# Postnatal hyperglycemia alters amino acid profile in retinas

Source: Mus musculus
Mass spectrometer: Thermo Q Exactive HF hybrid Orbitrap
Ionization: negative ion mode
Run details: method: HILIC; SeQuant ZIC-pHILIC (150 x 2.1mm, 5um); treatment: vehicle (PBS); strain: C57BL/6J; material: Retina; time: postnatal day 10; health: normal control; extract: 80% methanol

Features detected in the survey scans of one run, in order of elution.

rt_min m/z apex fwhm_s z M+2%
2.61 255.233 1.8e6 18 1 1
2.61 326.306 1.7e6 16 1 2
2.61 283.264 8.1e5 19 1 2
2.61 305.176 4.0e5 14 1 -
2.61 281.248 3.8e5 16 1 -
2.61 253.217 2.8e5 14 1 -
2.61 794.557 2.5e5 25 1 13
2.61 295.137 2.1e5 12 1 -
2.61 279.233 2.0e5 16 1 -
2.64 303.233 4.6e5 18 1 -
2.64 374.245 2.9e5 14 1 -
2.64 295.227 2.6e5 14 1 -
2.64 329.047 2.3e5 13 - -
2.66 227.201 3.3e5 14 1 -
2.66 223.170 2.7e5 13 1 -
2.69 257.175 6.3e5 13 1 -
2.69 298.275 3.6e5 16 1 -
2.69 221.154 2.5e5 11 1 -
2.71 293.176 4.3e6 12 1 1
2.71 299.201 1.3e6 15 1 2
2.71 199.170 9.4e5 12 1 -
2.71 385.166 3.7e5 15 1 -
2.71 265.108 3.1e5 15 1 -
2.71 236.105 2.5e5 12 1 -
2.79 171.138 8.0e5 11 1 -
2.82 230.996 2.0e5 11 1 -
2.87 157.122 1.9e6 11 1 -
2.87 329.190 2.1e5 11 1 -
2.89 227.122 9.3e5 12 1 5
2.89 165.040 4.4e5 11 1 4
2.92 173.024 5.2e5 10 1 -
2.92 185.111 3.7e5 12 1 5
2.92 223.181 3.5e5 15 1 -
2.92 94.996 1.8e5 10 - -
2.95 228.069 1.3e6 11 1 4
2.98 143.107 4.3e5 15 1 -
3.00 211.144 3.8e5 12 1 -
3.00 182.009 2.2e5 13 1 -
3.09 242.176 2.8e5 8 1 -
3.14 151.039 5.7e5 11 1 -
3.16 199.076 2.9e6 12 1 1
3.16 164.977 6.9e5 10 1 4
3.16 129.091 3.0e5 8 - -
3.16 514.284 2.5e5 11 1 -
3.16 93.033 2.3e5 15 1 -
3.16 194.988 2.1e5 10 - -
3.19 171.102 2.1e5 20 1 -
3.23 207.011 2.3e5 7 - -
3.26 254.012 4.1e5 7 - -
3.28 112.962 3.5e6 5 1 -
3.28 131.035 6.5e5 61 - -
3.28 115.075 6.2e5 8 - -
3.28 129.054 4.8e5 6 - -
3.28 219.989 3.7e5 6 - -
3.28 174.058 2.1e5 8 - -
3.31 112.962 4.9e6 12 1 -
3.31 236.092 3.0e5 6 - -
3.31 146.024 2.8e5 12 - -
3.31 202.108 2.3e5 6 - -
3.31 222.851 1.7e5 15 - -
3.33 68.994 3.0e7 16 1 -
3.36 112.984 4.8e8 16 1 -
3.36 226.978 5.8e6 12 1 -
3.36 68.984 4.1e5 12 - -
3.39 174.985 7.0e6 17 1 1
3.39 213.963 5.1e5 13 - -
3.39 69.005 3.0e5 13 - -
3.43 113.071 2.3e5 13 - -
3.45 113.050 4.8e5 7 - -
3.45 112.941 3.9e5 10 - -
3.45 68.984 2.5e5 15 - -
3.47 112.963 2.9e6 8 - -
3.47 202.028 2.7e5 17 - -
3.50 137.023 2.5e5 16 - -
3.58 150.001 1.1e6 13 1 -
3.58 113.006 9.6e5 5 - -
3.58 121.028 6.9e5 12 - -
3.58 188.938 1.8e5 132 - -
3.61 149.000 1.8e5 16 - -
3.70 100.984 4.4e5 242 - -
3.72 165.978 4.4e6 15 1 8
3.72 91.021 1.9e6 221 - -
3.79 89.023 1.0e6 26 1 -
3.81 172.990 2.7e5 14 1 -
3.90 107.043 3.7e5 23 - -
3.92 131.035 4.5e5 57 - -
4.03 101.060 3.7e5 38 1 -
4.03 114.935 3.0e5 21 - -
4.09 134.046 6.1e5 30 1 -
4.09 128.016 3.0e5 34 - -
4.09 105.935 1.8e5 21 - -
4.29 190.053 3.9e5 43 - -
4.36 121.028 2.5e5 16 - -
4.38 82.040 3.5e5 123 - -
4.44 121.040 3.9e6 20 1 -
4.49 125.034 6.7e5 27 1 -
4.51 241.082 4.2e5 26 1 -
4.63 117.055 2.6e5 34 - -
4.68 109.039 9.7e5 103 - -
4.68 132.056 8.2e5 33 - -
4.68 83.024 8.0e5 135 1 -
4.68 145.051 6.9e5 34 1 -
4.68 131.035 5.3e5 18 - -
4.68 91.029 5.2e5 103 1 -
4.68 163.061 4.9e5 80 1 -
4.68 92.024 4.5e5 136 - -
4.68 107.043 4.2e5 72 - -
4.68 133.051 4.1e5 80 1 10
4.68 136.050 3.4e5 43 - -
4.68 120.056 3.3e5 33 1 -
4.68 148.051 3.2e5 33 - -
4.68 110.035 3.1e5 103 1 -
4.68 186.078 3.1e5 33 - -
4.68 150.066 2.9e5 42 - -
4.68 171.067 2.8e5 31 1 -
4.68 157.051 2.8e5 30 1 -
4.68 159.067 2.5e5 33 1 -
4.68 130.040 2.4e5 31 - -
4.68 122.035 2.3e5 52 1 -
4.68 123.055 2.2e5 89 - -
4.68 105.045 2.1e5 33 - -
4.68 118.040 2.1e5 33 1 6
4.68 177.077 1.7e5 43 - -
4.72 151.050 2.9e5 20 1 -
4.72 203.049 1.8e5 34 - -
4.81 146.027 3.2e5 29 - -
4.92 166.053 4.7e5 294 - -
4.99 172.957 2.1e5 130 - -
5.12 151.006 7.2e5 20 - -
5.15 87.044 4.0e5 27 - -
5.19 133.991 9.9e5 17 1 3
5.24 227.067 5.5e5 20 - -
5.24 177.022 1.9e5 21 1 5
5.41 394.092 4.3e5 12 1 4
5.41 204.066 1.7e5 18 - -
5.55 166.017 6.8e6 20 1 4
5.57 111.019 3.4e6 17 1 -
5.63 433.114 8.8e5 13 1 4
5.76 131.035 2.6e5 8 - -
5.79 103.039 1.1e6 20 1 10
5.81 328.064 1.7e5 34 1 -
5.83 134.046 2.6e7 23 1 -
5.83 266.089 5.4e6 20 1 1
5.83 533.186 1.9e6 16 1 3
5.83 329.085 5.1e5 24 1 -
5.83 350.071 4.2e5 27 1 -
5.83 456.131 3.0e5 15 1 4
5.83 302.066 2.6e5 19 1 31
5.83 541.172 2.5e5 16 1 -
5.83 555.168 1.8e5 20 1 -
5.85 288.071 4.3e5 27 1 -
5.85 135.043 4.2e5 23 - -
5.88 189.033 5.5e5 20 1 -
5.88 134.018 2.5e5 15 1 35
5.90 87.008 4.7e5 17 1 -
5.97 132.011 1.0e6 20 - -
5.99 485.200 7.8e5 14 1 -
5.99 399.109 1.8e5 20 - -
6.01 131.035 2.5e5 6 - -
6.05 110.975 3.2e5 14 - -
6.11 218.103 5.7e6 23 1 -
6.11 437.214 1.8e5 17 1 -
6.13 73.028 1.0e6 19 1 -
6.16 124.006 6.3e5 17 1 4
6.22 129.018 1.7e5 24 1 -
6.31 119.993 5.7e5 18 1 8
6.31 172.957 2.4e5 19 - -
6.40 130.050 5.0e5 21 - -
6.42 82.953 1.5e6 15 - -
6.42 84.950 4.9e5 15 - -
6.47 181.050 1.9e6 18 1 1
6.47 327.023 1.9e6 11 1 30
6.47 112.050 3.7e5 20 - -
6.49 166.017 3.1e6 23 1 4
6.54 410.087 1.1e6 13 1 4
6.57 425.120 3.9e5 13 1 -
6.59 196.028 1.5e6 17 1 4
6.59 271.039 5.1e5 19 1 5
6.59 265.044 4.4e5 22 1 -
6.59 440.098 3.4e5 15 1 4
6.59 509.114 2.1e5 15 1 6
6.59 327.044 2.0e5 21 - -
6.64 131.035 1.7e5 8 - -
6.67 178.017 9.8e5 17 1 4
6.69 111.019 1.7e7 21 1 -
6.69 243.062 1.1e7 21 1 1
6.69 487.132 2.1e6 17 1 3
6.72 103.039 4.4e6 19 1 -
6.72 279.039 7.3e5 18 1 31
6.77 306.058 1.2e6 24 1 -
6.79 401.082 2.4e5 13 1 -
6.82 408.141 1.5e6 15 1 -
6.82 418.168 2.6e5 13 1 -
6.84 164.070 6.5e6 17 1 1
6.84 174.098 1.2e6 17 - -
6.84 404.131 3.0e5 16 1 -
6.87 379.100 3.5e6 12 1 1
6.91 89.023 9.9e7 7 - -
6.91 92.024 3.9e5 21 - -
6.93 160.060 8.1e5 18 1 -
